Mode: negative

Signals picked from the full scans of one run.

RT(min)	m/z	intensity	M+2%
13.77	713.410	1.1e1	-
13.78	125.933	3.9e1	-
13.78	274.792	1.4e1	-
13.78	128.936	9.1e0	-
13.78	925.266	8.1e0	-
13.79	738.427	1.9e1	-
13.79	518.980	1.3e1	-
13.81	200.860	2.5e1	-
13.81	325.196	1.9e1	-
13.82	118.933	1.7e1	-
13.82	451.333	1.4e1	-
13.82	142.944	1.1e1	-
13.82	344.880	6.7e0	-
13.83	117.931	5.3e1	-
13.83	737.423	3.5e1	-
13.83	641.455	1.2e1	-
13.84	137.012	2.6e1	-
13.84	486.286	1.5e1	-
13.84	136.900	1.2e1	-
13.85	145.934	1.1e1	-
13.86	216.862	1.7e1	-
13.86	183.019	8.2e0	-
13.87	174.871	2.3e1	-
13.87	102.944	2.2e1	-
13.87	113.931	1.5e1	-
13.88	660.676	6.1e0	-
13.88	144.930	4.1e1	-
13.91	451.341	2.3e1	-
13.91	157.935	5.1e0	-
13.92	126.931	8.1e0	-
13.93	199.855	3.4e1	-
13.93	197.869	1.3e1	-
13.94	134.898	2.6e1	-
13.94	325.194	1.6e1	-
13.94	216.857	2.1e1	-
13.94	102.934	1.3e1	-
13.94	838.482	1.3e1	-
13.94	206.977	7.6e0	-
13.95	128.933	1.0e1	-
13.95	542.726	1.0e1	-
